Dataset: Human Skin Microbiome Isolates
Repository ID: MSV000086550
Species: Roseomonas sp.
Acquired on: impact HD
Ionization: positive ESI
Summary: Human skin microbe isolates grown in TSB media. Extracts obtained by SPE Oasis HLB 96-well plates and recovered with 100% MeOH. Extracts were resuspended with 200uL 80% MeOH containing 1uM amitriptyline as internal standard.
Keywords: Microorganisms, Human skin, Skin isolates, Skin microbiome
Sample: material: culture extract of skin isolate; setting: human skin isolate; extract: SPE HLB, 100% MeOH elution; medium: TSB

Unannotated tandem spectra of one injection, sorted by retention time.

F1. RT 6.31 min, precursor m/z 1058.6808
{"peakList": [[707.4391, 1], [1058.6802, 100]]}

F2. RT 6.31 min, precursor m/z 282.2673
{"peakList": [[69.0399, 39], [83.0573, 49], [88.0487, 100], [93.0447, 65], [95.0595, 67], [97.0740, 46], [102.0663, 43], [107.0601, 84], [116.0820, 55], [121.0771, 68], [240.2489, 47]]}

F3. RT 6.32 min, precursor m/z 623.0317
{"peakList": [[289.9315, 9], [331.9451, 12], [351.9511, 8], [393.9636, 26], [413.9712, 15], [415.9655, 16], [455.9824, 23], [457.9803, 5], [475.9891, 25], [477.9844, 37], [540.0035, 100], [541.0068, 8], [558.0143, 30], [623.0315, 73]]}

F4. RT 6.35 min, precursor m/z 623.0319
{"peakList": [[289.9321, 9], [331.9443, 16], [351.9519, 11], [393.9652, 27], [413.9701, 15], [415.9658, 15], [455.9835, 21], [457.9790, 7], [475.9896, 25], [477.9854, 37], [540.0043, 100], [541.0057, 9], [558.0151, 34], [623.0314, 80]]}

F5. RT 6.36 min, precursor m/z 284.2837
{"peakList": [[69.0410, 4], [88.0491, 16], [100.0488, 4], [102.0644, 7], [109.0729, 4], [116.0830, 6], [121.0785, 5], [149.1096, 4], [172.1533, 4], [186.1646, 5], [284.2820, 100]]}

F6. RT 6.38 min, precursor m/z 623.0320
{"peakList": [[289.9327, 7], [331.9443, 14], [351.9516, 8], [393.9639, 23], [413.9711, 17], [415.9665, 15], [455.9823, 22], [457.9792, 7], [475.9899, 23], [477.9853, 37], [540.0041, 100], [541.0060, 8], [558.0156, 33], [623.0315, 75]]}

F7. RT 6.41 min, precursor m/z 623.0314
{"peakList": [[289.9313, 9], [331.9443, 15], [351.9504, 10], [393.9639, 25], [413.9712, 16], [415.9670, 14], [455.9820, 22], [457.9790, 7], [475.9897, 23], [477.9853, 41], [540.0034, 100], [541.0050, 10], [558.0150, 33], [623.0317, 80]]}

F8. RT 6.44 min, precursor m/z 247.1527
{"peakList": [[107.0345, 4], [120.0560, 7], [124.0637, 100], [125.0677, 4], [148.0662, 30], [154.0543, 13], [165.0936, 13]]}

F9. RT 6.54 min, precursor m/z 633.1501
{"peakList": [[137.0359, 3], [282.0399, 3], [356.0625, 5], [357.0531, 4], [359.0214, 4], [631.4564, 5], [633.1531, 100]]}

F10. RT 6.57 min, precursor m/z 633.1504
{"peakList": [[137.0312, 2], [184.8714, 3], [225.0269, 2], [242.8315, 3], [283.2514, 2], [286.9940, 4], [299.0516, 3], [300.0505, 2], [355.0628, 4], [356.0697, 2], [357.0558, 6], [631.3260, 2], [631.4623, 3], [633.1492, 100]]}

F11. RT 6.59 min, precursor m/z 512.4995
{"peakList": [[184.8711, 13], [256.2508, 100], [257.2537, 15], [274.2549, 6], [283.2519, 51], [284.2538, 13], [311.2899, 6], [451.2328, 5], [512.5001, 33]]}

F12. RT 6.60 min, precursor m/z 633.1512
{"peakList": [[224.0567, 4], [225.0407, 4], [284.9969, 5], [286.0035, 3], [301.0472, 6], [305.1158, 3], [329.2383, 8], [356.0639, 5], [357.0582, 3], [630.4211, 5], [631.3640, 3], [631.4597, 5], [633.1505, 100]]}

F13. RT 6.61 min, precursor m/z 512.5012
{"peakList": [[121.0748, 8], [145.0797, 8], [181.0626, 11], [184.8716, 8], [193.0641, 6], [209.0605, 12], [228.2178, 9], [237.0904, 7], [256.2505, 86], [257.2581, 26], [283.2518, 100], [284.2548, 17], [311.2851, 8], [512.5011, 63]]}

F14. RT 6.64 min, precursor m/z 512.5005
{"peakList": [[184.8689, 10], [221.0966, 5], [256.2508, 100], [257.2514, 14], [267.1093, 6], [274.2611, 11], [283.2509, 100], [284.2528, 18], [509.2564, 5], [510.3564, 5], [512.5025, 47]]}

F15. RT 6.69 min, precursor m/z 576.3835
{"peakList": [[133.0665, 2], [137.1104, 2], [376.2925, 2], [517.4056, 2], [573.3100, 4], [573.4331, 6], [573.4816, 5], [576.3820, 100]]}

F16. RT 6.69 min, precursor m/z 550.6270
{"peakList": [[86.0677, 2], [137.0724, 2], [183.1304, 4], [184.8732, 4], [211.1305, 4], [229.1389, 10], [298.3383, 6], [326.1960, 5], [547.4284, 3], [547.4543, 3], [550.6276, 100]]}

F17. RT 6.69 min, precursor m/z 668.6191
{"peakList": [[64.9493, 4], [283.2523, 100], [284.2551, 27], [285.2635, 5], [311.2836, 91], [312.2864, 28], [313.2925, 5], [497.2719, 7], [583.4589, 4], [665.4413, 6], [668.6214, 38]]}

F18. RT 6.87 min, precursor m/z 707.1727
{"peakList": [[124.9169, 3], [224.0479, 4], [356.0577, 5], [495.2571, 5], [551.3300, 3], [607.3876, 3], [663.4593, 5], [703.5351, 3], [705.3834, 6], [705.5110, 4], [707.1721, 100]]}

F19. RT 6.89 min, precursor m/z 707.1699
{"peakList": [[284.9947, 1], [299.0453, 1], [301.0509, 2], [311.2847, 1], [321.2270, 1], [355.0627, 2], [356.0686, 2], [357.0619, 2], [358.0544, 1], [607.3832, 2], [663.4514, 1], [703.5095, 1], [705.3808, 2], [707.1711, 100]]}

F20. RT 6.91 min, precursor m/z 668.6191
{"peakList": [[167.0331, 5], [283.2511, 100], [284.2523, 16], [284.9972, 8], [285.2597, 5], [311.2848, 98], [312.2863, 27], [313.2878, 4], [341.0064, 10], [359.0231, 13], [360.0195, 7], [429.0819, 5], [497.2770, 6], [668.6197, 31]]}

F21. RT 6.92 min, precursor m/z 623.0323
{"peakList": [[289.9320, 9], [331.9440, 13], [351.9512, 9], [393.9639, 24], [413.9711, 17], [415.9651, 14], [455.9823, 21], [457.9770, 7], [475.9900, 24], [477.9860, 38], [540.0044, 100], [541.0067, 9], [558.0145, 31], [623.0319, 74]]}

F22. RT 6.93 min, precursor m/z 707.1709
{"peakList": [[225.0302, 1], [284.9966, 1], [299.0503, 3], [301.0490, 1], [355.0615, 2], [356.0659, 2], [357.0555, 2], [361.0183, 2], [431.0770, 2], [495.2739, 1], [551.3234, 3], [552.3298, 1], [607.3933, 3], [707.1703, 100]]}

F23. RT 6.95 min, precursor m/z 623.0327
{"peakList": [[289.9308, 6], [331.9445, 13], [351.9526, 9], [393.9643, 25], [413.9720, 14], [415.9683, 14], [455.9815, 20], [457.9776, 6], [475.9900, 22], [477.9855, 36], [540.0035, 100], [541.0069, 9], [558.0152, 32], [623.0317, 70]]}

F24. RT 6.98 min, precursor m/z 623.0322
{"peakList": [[289.9330, 7], [331.9443, 14], [351.9523, 9], [393.9647, 22], [413.9716, 15], [415.9658, 15], [455.9830, 20], [457.9801, 8], [475.9892, 24], [477.9851, 42], [540.0031, 100], [541.0067, 10], [558.0129, 32], [623.0305, 80]]}

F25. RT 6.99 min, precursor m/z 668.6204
{"peakList": [[184.8718, 4], [244.1174, 4], [283.2513, 99], [284.2565, 13], [285.2592, 6], [311.2853, 100], [312.2869, 27], [313.2910, 5], [496.2564, 4], [622.7819, 5], [666.4362, 4], [668.6210, 32]]}

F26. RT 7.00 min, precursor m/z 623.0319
{"peakList": [[289.9321, 7], [331.9445, 15], [351.9514, 10], [393.9630, 27], [413.9696, 16], [415.9670, 16], [455.9821, 21], [457.9776, 9], [475.9894, 25], [477.9853, 41], [540.0039, 100], [541.0051, 10], [558.0153, 36], [623.0314, 81]]}

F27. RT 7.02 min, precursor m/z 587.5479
{"peakList": [[123.0180, 4], [184.8725, 8], [233.1434, 3], [250.1653, 3], [283.2455, 3], [310.2943, 3], [353.1985, 3], [519.2609, 7], [520.2516, 3], [558.0162, 7], [585.4552, 5], [587.5476, 100]]}

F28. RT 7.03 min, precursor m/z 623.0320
{"peakList": [[289.9320, 8], [331.9454, 16], [351.9514, 11], [393.9633, 27], [413.9701, 17], [415.9669, 16], [455.9826, 22], [457.9799, 7], [475.9884, 26], [477.9851, 41], [540.0034, 100], [541.0066, 8], [558.0148, 33], [623.0319, 70]]}

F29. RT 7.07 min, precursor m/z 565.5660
{"peakList": [[158.9464, 5], [184.8688, 9], [281.2833, 19], [282.2678, 96], [283.2716, 21], [284.2797, 14], [299.2941, 14], [300.2970, 8], [309.3153, 22], [310.2997, 100], [311.3024, 20], [327.3305, 12], [328.3278, 8], [563.3695, 6]]}

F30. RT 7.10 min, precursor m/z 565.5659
{"peakList": [[281.2841, 6], [282.2679, 100], [283.2675, 22], [284.2807, 13], [299.2933, 15], [300.2963, 6], [309.3145, 13], [310.3018, 82], [311.3012, 34], [312.3120, 8], [327.3297, 15], [563.3202, 7], [563.3782, 6], [563.4335, 5]]}

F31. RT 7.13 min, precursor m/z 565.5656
{"peakList": [[158.9455, 5], [184.8707, 7], [281.2821, 12], [282.2683, 100], [283.2708, 17], [299.2935, 24], [300.3006, 7], [309.3148, 11], [310.2996, 86], [311.3040, 36], [312.3185, 5], [327.3235, 16], [328.3317, 7], [565.5630, 5]]}

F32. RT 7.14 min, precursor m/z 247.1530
{"peakList": [[83.0333, 4], [107.0359, 9], [120.0569, 4], [124.0634, 100], [148.0659, 26], [165.0939, 10], [189.0957, 3]]}

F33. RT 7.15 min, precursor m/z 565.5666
{"peakList": [[267.2581, 5], [281.2845, 20], [282.2662, 100], [283.2708, 24], [284.2831, 10], [299.2929, 16], [300.2998, 5], [309.3174, 17], [310.2997, 99], [311.3022, 23], [327.3294, 21], [328.3297, 3], [563.2853, 3], [563.4410, 4]]}

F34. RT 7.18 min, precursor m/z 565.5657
{"peakList": [[281.2831, 17], [282.2671, 85], [283.2712, 19], [284.2805, 9], [299.2929, 19], [300.2972, 4], [309.3163, 14], [310.3004, 100], [311.3024, 19], [312.3116, 5], [327.3287, 13], [565.5649, 3]]}

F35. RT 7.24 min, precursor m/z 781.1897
{"peakList": [[198.9556, 2], [223.0502, 3], [226.9369, 2], [252.8621, 3], [299.0498, 3], [301.0484, 3], [355.0597, 3], [356.0585, 4], [357.0622, 4], [358.0591, 3], [359.0193, 2], [373.0861, 2], [714.4914, 3], [781.1905, 100]]}

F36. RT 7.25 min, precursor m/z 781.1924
{"peakList": [[116.1216, 2], [122.0776, 2], [284.9948, 2], [299.0498, 3], [355.0634, 5], [356.0632, 5], [357.0573, 3], [358.0609, 2], [359.0211, 2], [360.0254, 2], [431.0830, 2], [779.3985, 2], [779.5121, 2], [781.1876, 100]]}

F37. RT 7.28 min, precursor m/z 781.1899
{"peakList": [[116.1189, 4], [167.0355, 2], [198.9622, 2], [283.0365, 2], [284.9978, 3], [301.0535, 2], [355.0603, 4], [356.0675, 4], [357.0585, 3], [359.0178, 5], [373.0872, 3], [777.5497, 2], [779.5267, 3], [781.1908, 100]]}

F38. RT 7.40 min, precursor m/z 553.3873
{"peakList": [[229.1397, 5], [263.1852, 3], [298.3356, 7], [313.1693, 18], [314.1720, 6], [550.6256, 100], [551.6299, 40], [553.3915, 6]]}

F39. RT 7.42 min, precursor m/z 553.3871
{"peakList": [[184.8713, 3], [229.1402, 5], [298.3358, 6], [313.1703, 15], [314.1773, 4], [550.6274, 100], [551.6284, 51], [553.3895, 5]]}

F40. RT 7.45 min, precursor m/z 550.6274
{"peakList": [[123.0203, 2], [137.0365, 2], [172.9593, 2], [184.8692, 3], [193.0640, 3], [211.1262, 2], [229.1405, 4], [298.3336, 7], [299.3438, 2], [313.1718, 9], [381.1818, 2], [547.2867, 2], [548.3810, 2], [550.6257, 100]]}

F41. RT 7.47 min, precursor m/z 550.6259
{"peakList": [[90.9490, 3], [123.0161, 2], [183.1337, 2], [211.1257, 4], [229.1429, 2], [298.3369, 2], [313.1699, 2], [326.1975, 2], [547.3459, 2], [550.6271, 100]]}

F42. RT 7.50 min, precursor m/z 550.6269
{"peakList": [[104.9646, 2], [158.9442, 2], [172.9581, 2], [181.0663, 2], [183.1309, 2], [184.8722, 3], [193.0654, 2], [211.1259, 4], [229.1410, 2], [298.3338, 6], [313.1713, 3], [547.2946, 2], [547.3744, 2], [550.6273, 100]]}

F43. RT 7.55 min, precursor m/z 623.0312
{"peakList": [[289.9297, 7], [331.9450, 11], [351.9518, 9], [373.9540, 6], [393.9639, 18], [413.9696, 16], [415.9684, 12], [455.9810, 22], [475.9897, 25], [477.9850, 34], [540.0043, 100], [541.0036, 9], [558.0139, 31], [623.0294, 75]]}

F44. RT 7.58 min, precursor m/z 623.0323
{"peakList": [[311.9350, 6], [331.9449, 17], [351.9491, 8], [393.9629, 28], [413.9728, 14], [415.9662, 19], [455.9850, 24], [457.9781, 6], [475.9898, 24], [477.9844, 36], [540.0040, 100], [541.0104, 9], [558.0138, 38], [623.0297, 88]]}

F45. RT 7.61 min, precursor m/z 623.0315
{"peakList": [[287.9359, 6], [331.9426, 12], [351.9535, 8], [373.9539, 5], [393.9649, 22], [413.9701, 11], [415.9671, 11], [455.9840, 16], [475.9883, 20], [477.9860, 43], [540.0032, 100], [541.0107, 12], [558.0133, 29], [623.0310, 80]]}

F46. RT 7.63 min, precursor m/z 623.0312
{"peakList": [[289.9370, 8], [331.9430, 11], [351.9509, 7], [393.9635, 24], [413.9716, 16], [415.9700, 11], [455.9822, 20], [457.9773, 7], [475.9893, 18], [477.9852, 30], [540.0029, 100], [541.0114, 8], [558.0125, 36], [623.0312, 82]]}

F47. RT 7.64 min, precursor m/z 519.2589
{"peakList": [[90.9502, 6], [175.0162, 3], [184.8697, 8], [240.9512, 3], [347.2407, 4], [516.4479, 3], [517.2729, 9], [517.3689, 9], [517.4633, 7], [519.2582, 100]]}

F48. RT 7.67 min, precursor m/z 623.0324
{"peakList": [[289.9346, 10], [331.9442, 15], [351.9489, 11], [393.9630, 21], [413.9705, 11], [415.9686, 12], [455.9805, 20], [457.9813, 8], [475.9863, 21], [477.9835, 44], [540.0040, 100], [541.0068, 7], [558.0179, 40], [623.0323, 86]]}

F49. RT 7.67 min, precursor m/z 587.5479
{"peakList": [[90.9455, 2], [123.0177, 3], [137.0344, 2], [209.0606, 3], [255.0465, 2], [255.1060, 2], [519.2562, 17], [520.2542, 6], [585.4379, 2], [585.4904, 5], [587.5464, 100]]}

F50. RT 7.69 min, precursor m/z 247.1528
{"peakList": [[83.0326, 4], [107.0361, 5], [124.0637, 100], [125.0675, 5], [148.0652, 32], [165.0936, 10]]}

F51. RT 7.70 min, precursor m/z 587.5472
{"peakList": [[104.9675, 2], [181.0670, 2], [184.8675, 2], [295.1411, 2], [319.1020, 2], [351.1654, 2], [497.2753, 2], [519.2603, 20], [520.2637, 4], [585.4277, 3], [585.4844, 3], [587.5487, 100]]}

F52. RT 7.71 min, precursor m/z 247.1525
{"peakList": [[83.0330, 4], [107.0364, 10], [124.0640, 100], [125.0672, 6], [148.0659, 26], [165.0953, 4]]}

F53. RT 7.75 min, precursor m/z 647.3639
{"peakList": [[64.9484, 1], [179.0487, 1], [200.9379, 1], [226.9311, 1], [645.4511, 1], [645.4930, 2], [645.5543, 2], [647.3640, 100]]}

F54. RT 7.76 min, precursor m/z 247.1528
{"peakList": [[107.0351, 12], [124.0638, 100], [125.0667, 6], [148.0653, 27], [165.0943, 8]]}

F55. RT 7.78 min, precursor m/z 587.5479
{"peakList": [[90.9511, 4], [158.9432, 4], [172.9618, 3], [176.9928, 3], [214.9514, 3], [419.1912, 2], [519.2589, 23], [520.2623, 8], [585.3164, 2], [585.3818, 2], [585.4568, 4], [587.5475, 100]]}

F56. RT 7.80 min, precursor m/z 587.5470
{"peakList": [[90.9496, 3], [134.9801, 3], [172.9615, 3], [197.0592, 2], [209.9276, 2], [214.9535, 3], [474.3170, 3], [519.2573, 23], [520.2583, 9], [585.2999, 2], [585.3469, 3], [585.5194, 6], [587.5472, 100]]}

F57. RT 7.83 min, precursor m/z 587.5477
{"peakList": [[90.9475, 4], [123.0191, 4], [132.9635, 3], [158.9409, 4], [184.8688, 4], [519.2585, 29], [520.2651, 11], [521.2630, 3], [585.2671, 2], [585.4518, 3], [585.5330, 8], [587.5466, 100]]}

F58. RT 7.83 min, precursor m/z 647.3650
{"peakList": [[90.9482, 10], [123.0188, 7], [158.9434, 19], [172.9577, 13], [205.0283, 8], [226.9363, 10], [240.9532, 9], [585.5313, 7], [608.4192, 48], [609.4133, 14], [644.5280, 7], [645.4929, 18], [645.5465, 13], [647.3643, 100]]}

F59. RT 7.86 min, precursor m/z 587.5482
{"peakList": [[90.9530, 3], [146.9829, 3], [158.9443, 3], [169.0272, 3], [184.8740, 5], [184.9675, 3], [240.9619, 2], [448.9829, 3], [474.3078, 4], [519.2621, 32], [520.2597, 9], [585.4464, 6], [585.5209, 6], [587.5468, 100]]}

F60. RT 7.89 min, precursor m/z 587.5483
{"peakList": [[90.9500, 3], [104.9675, 3], [137.0342, 3], [172.9566, 3], [418.2411, 3], [474.3108, 6], [475.3088, 4], [497.2729, 3], [519.2560, 39], [520.2611, 9], [531.4409, 3], [585.4445, 7], [587.5474, 100]]}

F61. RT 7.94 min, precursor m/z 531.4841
{"peakList": [[90.9500, 11], [158.9432, 11], [163.0550, 3], [226.9345, 4], [529.2660, 4], [529.3800, 3], [529.4232, 4], [531.4825, 100]]}

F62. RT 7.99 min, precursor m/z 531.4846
{"peakList": [[90.9502, 5], [158.9426, 15], [196.9792, 4], [209.0645, 3], [226.9361, 7], [329.1532, 4], [333.1941, 3], [529.2706, 7], [529.3557, 7], [529.4383, 6], [531.4839, 100]]}

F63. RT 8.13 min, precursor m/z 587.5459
{"peakList": [[90.9502, 3], [158.9428, 3], [159.0197, 4], [184.8706, 3], [197.0597, 3], [226.9367, 3], [237.0939, 4], [319.2104, 3], [519.2595, 44], [520.2635, 15], [521.2681, 4], [529.3810, 4], [585.4476, 34], [587.5457, 100]]}

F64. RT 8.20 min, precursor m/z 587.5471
{"peakList": [[90.9505, 6], [104.9686, 3], [179.0866, 3], [200.9339, 4], [209.0622, 4], [226.9353, 3], [321.2311, 3], [519.2582, 44], [520.2581, 10], [521.2692, 4], [529.3784, 4], [585.4482, 43], [585.5297, 7], [587.5469, 100]]}

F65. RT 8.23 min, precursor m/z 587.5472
{"peakList": [[90.9487, 5], [158.9426, 6], [172.9621, 4], [195.0847, 3], [226.9321, 4], [240.9520, 4], [255.1038, 3], [497.2771, 4], [519.2581, 33], [520.2601, 15], [585.3873, 4], [585.4505, 17], [585.5344, 11], [587.5469, 100]]}

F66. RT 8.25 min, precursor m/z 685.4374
{"peakList": [[685.4368, 100]]}

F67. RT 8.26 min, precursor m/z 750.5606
{"peakList": [[88.0848, 100], [89.0888, 6], [90.9488, 4], [158.9434, 5], [172.9605, 6], [200.9362, 5], [226.9358, 12], [240.9553, 4], [519.2551, 4], [685.4385, 77], [686.4432, 18], [687.4369, 4], [709.3832, 3]]}

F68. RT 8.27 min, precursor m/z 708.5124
{"peakList": [[226.9349, 7], [439.1967, 14], [440.2028, 7], [495.2630, 100], [496.2670, 33], [551.3265, 99], [552.3292, 38], [553.3324, 8], [607.3898, 78], [608.3931, 46], [609.4042, 10], [663.4515, 70], [664.4602, 27], [665.4603, 8]]}

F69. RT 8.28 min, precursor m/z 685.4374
{"peakList": [[685.4373, 100]]}

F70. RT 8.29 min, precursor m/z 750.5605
{"peakList": [[88.0851, 100], [89.0876, 5], [158.9428, 4], [685.4363, 69], [686.4393, 26]]}

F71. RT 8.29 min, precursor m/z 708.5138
{"peakList": [[439.1989, 19], [440.2013, 5], [495.2627, 84], [496.2639, 33], [497.2687, 6], [551.3271, 100], [552.3290, 42], [553.3380, 6], [607.3904, 80], [608.3939, 40], [609.3954, 6], [663.4531, 58], [664.4603, 34], [665.4589, 7]]}

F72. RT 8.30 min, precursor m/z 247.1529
{"peakList": [[83.0329, 4], [107.0346, 12], [124.0638, 100], [125.0683, 4], [148.0659, 24], [165.0947, 6]]}

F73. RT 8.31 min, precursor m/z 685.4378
{"peakList": [[685.4376, 100]]}

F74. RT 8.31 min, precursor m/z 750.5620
{"peakList": [[88.0854, 100], [89.0882, 7], [158.9455, 4], [685.4365, 75], [686.4411, 27], [687.4419, 4]]}

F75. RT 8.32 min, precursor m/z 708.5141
{"peakList": [[439.1973, 15], [440.2029, 4], [495.2642, 91], [496.2663, 27], [497.2683, 6], [551.3267, 100], [552.3297, 32], [553.3349, 9], [607.3907, 78], [608.3954, 32], [609.3975, 9], [663.4548, 53], [664.4587, 29], [665.4632, 4]]}

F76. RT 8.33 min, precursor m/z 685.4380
{"peakList": [[685.4375, 100]]}

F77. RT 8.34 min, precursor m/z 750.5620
{"peakList": [[88.0850, 100], [89.0883, 7], [226.9369, 4], [685.4393, 94], [686.4428, 30], [687.4449, 9]]}

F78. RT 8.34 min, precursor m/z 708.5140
{"peakList": [[439.1969, 18], [440.2024, 5], [495.2629, 87], [496.2682, 30], [497.2664, 6], [551.3276, 100], [552.3316, 39], [553.3344, 7], [607.3912, 84], [608.3964, 35], [609.3967, 7], [663.4557, 53], [664.4602, 30], [665.4550, 3]]}

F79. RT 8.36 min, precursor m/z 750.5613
{"peakList": [[88.0852, 100], [89.0889, 5], [685.4371, 78], [686.4410, 22], [687.4448, 4]]}

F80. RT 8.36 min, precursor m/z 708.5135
{"peakList": [[439.1986, 17], [440.1993, 6], [495.2635, 87], [496.2672, 28], [497.2686, 4], [551.3275, 100], [552.3293, 33], [553.3302, 7], [607.3900, 77], [608.3945, 33], [609.3962, 11], [663.4541, 49], [664.4590, 27], [665.4597, 6]]}

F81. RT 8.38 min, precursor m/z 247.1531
{"peakList": [[83.0327, 4], [107.0366, 12], [124.0633, 100], [148.0667, 26], [165.0956, 7], [189.0961, 4]]}

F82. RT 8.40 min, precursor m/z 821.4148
{"peakList": [[685.4371, 100], [686.4410, 46], [687.4443, 10]]}

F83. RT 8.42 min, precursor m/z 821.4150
{"peakList": [[685.4366, 100], [686.4406, 48], [687.4415, 12]]}

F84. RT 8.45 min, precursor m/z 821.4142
{"peakList": [[685.4363, 100], [686.4396, 46], [687.4415, 11]]}

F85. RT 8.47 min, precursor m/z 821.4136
{"peakList": [[685.4367, 100], [686.4404, 47], [687.4435, 13]]}

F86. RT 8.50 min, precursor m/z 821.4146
{"peakList": [[685.4372, 100], [686.4406, 46], [687.4452, 12]]}

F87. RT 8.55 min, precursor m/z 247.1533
{"peakList": [[83.0332, 3], [107.0354, 10], [124.0639, 100], [125.0673, 6], [148.0664, 24], [165.0948, 8]]}

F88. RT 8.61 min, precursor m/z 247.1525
{"peakList": [[83.0320, 4], [107.0360, 12], [124.0634, 100], [125.0645, 5], [148.0650, 20], [165.0942, 7]]}

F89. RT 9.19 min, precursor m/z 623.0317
{"peakList": [[200.9355, 10], [289.9308, 9], [331.9451, 17], [351.9538, 7], [393.9625, 16], [413.9739, 23], [415.9650, 14], [455.9821, 18], [475.9886, 24], [477.9859, 45], [540.0051, 100], [541.0037, 9], [558.0126, 30], [623.0327, 66]]}

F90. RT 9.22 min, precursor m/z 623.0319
{"peakList": [[200.9342, 17], [289.9313, 7], [331.9436, 14], [351.9507, 10], [393.9630, 19], [413.9732, 11], [415.9647, 18], [455.9843, 14], [475.9903, 24], [477.9851, 37], [540.0044, 100], [541.0067, 9], [558.0146, 31], [623.0317, 73]]}

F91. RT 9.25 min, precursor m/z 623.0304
{"peakList": [[158.9424, 10], [200.9353, 20], [289.9317, 8], [331.9438, 12], [393.9653, 20], [413.9707, 10], [415.9640, 13], [455.9820, 19], [475.9876, 23], [477.9865, 36], [540.0032, 100], [541.0062, 10], [558.0137, 32], [623.0314, 83]]}
